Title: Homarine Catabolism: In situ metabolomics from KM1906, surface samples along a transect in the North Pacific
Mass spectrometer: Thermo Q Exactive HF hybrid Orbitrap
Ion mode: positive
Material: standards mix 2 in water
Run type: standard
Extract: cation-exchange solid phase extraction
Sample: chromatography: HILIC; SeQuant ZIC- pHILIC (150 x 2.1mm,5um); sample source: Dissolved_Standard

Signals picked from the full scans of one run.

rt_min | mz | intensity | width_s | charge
12.84 | 283.019 | 3.8e5 | 15 | 1
12.86 | 88.076 | 2.7e5 | 12 | -
12.95 | 205.071 | 9.3e5 | 11 | 1
12.95 | 307.103 | 5.1e5 | 11 | 1
12.95 | 60.065 | 3.5e5 | 57 | -
12.95 | 345.059 | 2.8e5 | 12 | -
12.97 | 329.085 | 7.9e6 | 13 | 1
12.97 | 352.161 | 2.2e6 | 12 | 1
12.97 | 324.129 | 1.5e6 | 11 | 1
12.97 | 313.111 | 9.0e5 | 12 | 1
12.97 | 85.029 | 5.4e5 | 12 | 1
12.97 | 103.039 | 4.0e5 | 12 | -
12.97 | 368.156 | 3.0e5 | 12 | 1
12.97 | 365.156 | 2.8e5 | 13 | -
13.03 | 88.076 | 3.1e5 | 64 | -
13.03 | 112.062 | 3.1e5 | 11 | -
13.04 | 72.082 | 3.1e5 | 16 | -
13.14 | 128.954 | 5.0e5 | 47 | -
13.23 | 124.087 | 3.1e5 | 53 | -
13.26 | 75.056 | 3.1e5 | 18 | -
13.27 | 405.010 | 8.0e5 | 12 | 1
13.29 | 584.090 | 1.5e6 | 12 | 1
13.29 | 589.045 | 5.1e5 | 14 | 1
13.29 | 422.036 | 3.3e5 | 14 | 1
13.44 | 232.926 | 4.5e5 | 20 | -
13.46 | 508.004 | 5.4e5 | 15 | 1
13.47 | 364.066 | 1.4e6 | 13 | 1
13.49 | 152.057 | 2.1e5 | 26 | -
13.52 | 386.048 | 2.5e5 | 15 | -
13.52 | 128.954 | 2.5e5 | 24 | -
13.52 | 112.051 | 2.4e5 | 51 | -
13.74 | 744.084 | 1.6e6 | 14 | 1
13.75 | 372.546 | 4.1e5 | 13 | 2
13.78 | 123.056 | 4.4e5 | 29 | 1
13.78 | 112.051 | 2.3e5 | 24 | -
13.84 | 187.000 | 2.2e5 | 16 | -
14.00 | 184.949 | 2.3e5 | 15 | -
14.06 | 88.076 | 2.7e5 | 14 | -
14.11 | 691.103 | 1.5e6 | 15 | -
14.11 | 613.160 | 1.1e6 | 13 | 1
14.15 | 692.106 | 4.0e5 | 15 | 1
14.15 | 307.084 | 3.0e5 | 13 | -
14.15 | 346.055 | 2.0e5 | 15 | -
14.20 | 75.056 | 3.2e5 | 66 | -
14.26 | 142.939 | 2.9e5 | 33 | -
14.26 | 112.051 | 2.4e5 | 14 | -
14.45 | 88.076 | 2.8e5 | 19 | -
14.47 | 128.954 | 2.7e5 | 31 | -
14.71 | 215.017 | 9.8e5 | 15 | 1
14.74 | 88.076 | 2.7e5 | 20 | -
14.85 | 105.111 | 2.2e5 | 8 | -
14.94 | 104.108 | 5.0e6 | 30 | -
14.99 | 105.111 | 3.2e5 | 22 | -
15.00 | 88.076 | 3.1e5 | 25 | -
15.00 | 112.062 | 2.9e5 | 10 | -
15.27 | 128.954 | 2.8e5 | 68 | -
15.30 | 75.056 | 3.4e5 | 59 | -
15.31 | 88.076 | 2.8e5 | 6 | -
15.33 | 124.087 | 2.6e5 | 28 | -
15.37 | 61.040 | 4.5e5 | 258 | -
15.50 | 523.999 | 3.8e5 | 17 | 1
15.61 | 124.087 | 2.6e5 | 35 | -
15.84 | 88.076 | 2.8e5 | 23 | -
16.01 | 88.076 | 2.7e5 | 7 | -
16.13 | 60.065 | 3.3e5 | 110 | -
16.14 | 88.076 | 3.1e5 | 26 | -
16.14 | 84.081 | 2.7e5 | 25 | -
16.16 | 189.160 | 2.4e7 | 28 | 1
16.16 | 130.087 | 5.6e5 | 28 | 1
16.17 | 75.056 | 3.5e5 | 50 | -
16.17 | 95.050 | 1.9e5 | 221 | -
16.26 | 62.061 | 4.8e5 | 301 | -
16.26 | 92.038 | 4.0e5 | 106 | -
16.30 | 75.056 | 3.6e5 | 46 | -
16.36 | 124.087 | 2.5e5 | 61 | -
16.57 | 121.967 | 1.9e5 | 67 | -
16.70 | 76.076 | 1.9e5 | 36 | -
16.84 | 143.082 | 5.7e5 | 4 | -
16.87 | 95.050 | 1.9e5 | 27 | -
16.88 | 112.062 | 2.0e5 | 14 | -
16.90 | 121.966 | 2.1e5 | 32 | -
16.94 | 112.051 | 2.8e5 | 229 | -
16.96 | 123.056 | 2.0e5 | 242 | -
17.07 | 88.076 | 2.9e5 | 42 | -
17.07 | 124.087 | 2.3e5 | 12 | -
17.08 | 75.056 | 3.8e5 | 26 | -
17.21 | 88.076 | 2.9e5 | 7 | -
17.22 | 193.002 | 3.9e5 | 287 | -
17.28 | 214.984 | 1.9e5 | 302 | -
17.31 | 115.964 | 1.9e5 | 276 | -
17.33 | 95.050 | 2.1e5 | 20 | -
17.34 | 178.986 | 4.1e5 | 290 | -
17.44 | 139.988 | 4.2e5 | 286 | -
17.44 | 207.018 | 3.5e5 | 259 | -
17.44 | 156.991 | 2.7e5 | 281 | -
17.54 | 88.076 | 2.8e5 | 20 | -
17.57 | 257.933 | 4.4e6 | 14 | 1
17.57 | 262.888 | 1.0e6 | 16 | -
17.57 | 284.870 | 4.3e5 | 17 | -
17.57 | 274.960 | 3.6e5 | 14 | -
17.59 | 95.050 | 2.3e5 | 22 | -
17.61 | 164.971 | 2.0e5 | 285 | -
17.64 | 75.056 | 3.8e5 | 16 | -
17.65 | 88.076 | 3.0e5 | 9 | -
17.99 | 88.076 | 2.7e5 | 14 | -
18.16 | 75.056 | 3.9e5 | 46 | -
18.21 | 92.037 | 2.9e5 | 81 | -
18.48 | 95.050 | 2.3e5 | 54 | -
18.62 | 208.935 | 2.1e5 | 175 | -
18.73 | 95.050 | 2.2e5 | 6 | -
18.74 | 88.076 | 3.0e5 | 51 | -
18.76 | 75.056 | 3.8e5 | 38 | -
18.85 | 95.050 | 2.5e5 | 14 | -
18.91 | 112.051 | 2.2e5 | 16 | -
19.05 | 143.082 | 8.6e5 | 3 | -
19.05 | 112.051 | 2.8e5 | 47 | -
19.05 | 132.102 | 1.9e5 | 4 | -
19.14 | 112.062 | 2.1e5 | 12 | -
19.18 | 88.076 | 3.0e5 | 20 | -
19.34 | 75.056 | 4.0e5 | 19 | -
19.51 | 88.076 | 2.9e5 | 8 | -
19.51 | 124.087 | 2.1e5 | 11 | -
19.53 | 95.050 | 2.7e5 | 50 | -
19.65 | 83.061 | 4.4e5 | 58 | -
19.84 | 92.037 | 2.4e5 | 37 | -
19.91 | 83.061 | 3.8e5 | 6 | -
19.93 | 88.076 | 3.1e5 | 47 | -
19.94 | 124.087 | 2.0e5 | 105 | -
20.13 | 83.061 | 4.1e5 | 69 | -
20.31 | 92.037 | 2.1e5 | 16 | -
20.65 | 88.076 | 3.0e5 | 43 | -
20.76 | 92.037 | 2.1e5 | 8 | -
20.93 | 144.982 | 4.3e6 | 1050 | -
20.94 | 112.051 | 2.6e5 | 71 | -
21.11 | 112.051 | 2.5e5 | 8 | -
21.24 | 367.095 | 2.0e5 | 6 | -
21.41 | 112.062 | 1.9e5 | 6 | -
21.42 | 146.980 | 2.0e6 | 962 | -
21.47 | 62.983 | 2.2e5 | 149 | -
21.48 | 88.076 | 3.2e5 | 22 | -
21.50 | 83.061 | 3.7e5 | 30 | -
21.53 | 95.050 | 3.5e5 | 127 | -
21.61 | 112.051 | 2.8e5 | 39 | -
21.70 | 61.040 | 7.1e5 | 281 | -
21.88 | 112.051 | 2.6e5 | 13 | -
21.96 | 75.056 | 4.7e5 | 152 | -
21.97 | 85.077 | 1.3e7 | 4 | -
21.97 | 110.072 | 1.1e6 | 4 | -
21.97 | 122.072 | 1.0e6 | 3 | -
21.97 | 97.077 | 9.6e5 | 3 | -
21.97 | 87.056 | 9.0e5 | 4 | -
21.97 | 70.066 | 4.0e5 | 4 | -
21.97 | 117.066 | 2.7e5 | 5 | -
